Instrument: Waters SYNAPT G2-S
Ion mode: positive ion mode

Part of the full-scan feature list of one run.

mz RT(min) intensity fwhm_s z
129.014 0.59 1.8e4 13 -
144.991 0.59 7.7e3 17 -
224.989 0.59 6.6e3 24 -
274.949 0.59 6.5e3 21 -
114.066 0.67 2.8e5 16 -
118.086 0.67 7.8e4 16 -
140.068 0.67 7.2e3 20 -
144.101 0.73 4.5e5 12 1
141.065 0.73 2.4e4 21 -
171.076 0.73 1.2e4 12 -
132.065 0.73 1.1e4 16 -
124.086 0.73 9.0e3 12 -
203.051 0.73 4.9e3 16 -
153.065 0.79 7.9e4 12 -
170.092 0.79 4.9e4 16 1
142.086 0.79 4.1e4 12 -
100.075 0.79 2.2e4 16 -
126.091 0.79 1.5e4 12 -
116.070 0.79 1.2e4 16 -
156.076 0.79 9.4e3 16 -
231.097 0.79 9.0e3 12 -
114.055 0.79 7.9e3 12 -
158.129 0.79 7.7e3 16 -
173.091 0.79 7.0e3 16 -
125.071 0.79 6.6e3 16 -
269.073 0.79 6.0e3 12 -
123.055 0.79 5.2e3 16 -
110.071 0.79 4.9e3 21 -
130.086 0.79 4.8e3 24 -
269.123 0.79 4.5e3 12 -
168.065 0.79 3.9e3 25 -
152.070 0.87 5.0e4 12 -
110.060 0.87 7.4e3 17 -
144.065 0.87 6.5e3 17 -
175.086 0.87 5.2e3 21 -
367.059 0.87 4.2e3 17 -
215.015 0.93 1.1e5 20 1
167.056 0.93 4.1e4 17 1
271.073 0.93 1.6e4 17 -
236.997 0.93 1.6e4 17 -
423.006 0.93 1.2e4 17 -
293.055 0.93 9.6e3 24 -
393.980 0.93 8.9e3 17 -
110.035 0.93 6.7e3 21 -
153.040 0.93 5.6e3 17 -
201.955 0.93 5.5e3 16 -
252.971 0.93 5.3e3 20 -
290.133 0.93 4.3e3 17 -
140.016 0.93 4.2e3 21 -
160.108 1.07 3.2e4 12 -
136.075 1.07 1.8e4 12 -
344.057 1.07 1.3e4 16 -
139.002 1.07 1.2e4 16 -
182.080 1.07 1.0e4 16 -
165.054 1.07 1.0e4 16 -
123.044 1.07 9.8e3 16 -
383.093 1.07 4.4e3 20 -
239.099 1.15 5.8e4 12 -
367.148 1.15 3.6e4 20 1
262.037 1.15 1.7e4 12 -
216.032 1.15 1.7e4 12 -
204.133 1.15 1.3e4 15 -
217.118 1.15 1.0e4 15 1
284.018 1.15 8.5e3 12 -
112.075 1.15 7.7e3 15 -
157.097 1.15 7.6e3 15 -
130.050 1.15 7.3e3 20 -
199.107 1.15 7.1e3 15 -
171.112 1.15 6.6e3 20 -
158.081 1.15 4.7e3 15 -
204.063 1.15 4.5e3 23 -
112.050 1.15 4.3e3 35 -
306.001 1.15 4.1e3 23 -
256.092 1.21 4.2e3 12 -
311.036 1.21 4.1e3 16 -
174.123 1.26 1.0e5 20 1
170.092 1.26 5.6e4 15 -
247.128 1.26 2.4e4 20 1
136.062 1.26 1.1e4 15 -
100.075 1.26 8.9e3 15 -
142.097 1.26 6.6e3 15 -
269.109 1.26 5.7e3 15 -
230.101 1.26 5.2e3 20 -
241.154 1.34 6.3e4 36 1
136.039 1.34 2.3e4 16 -
330.058 1.34 1.2e4 13 -
154.050 1.34 6.7e3 16 -
326.085 1.34 5.6e3 16 -
153.066 1.40 1.5e5 13 1
173.078 1.40 1.9e4 16 -
447.104 1.40 1.3e4 16 -
343.062 1.48 6.8e4 16 1
276.143 1.48 5.8e4 16 1
182.067 1.48 1.9e4 16 -
140.082 1.48 1.1e4 16 -
145.049 1.48 1.1e4 16 -
365.043 1.48 7.6e3 16 -
167.031 1.48 7.4e3 16 -
166.049 1.48 6.8e3 16 -
359.035 1.48 5.8e3 16 -
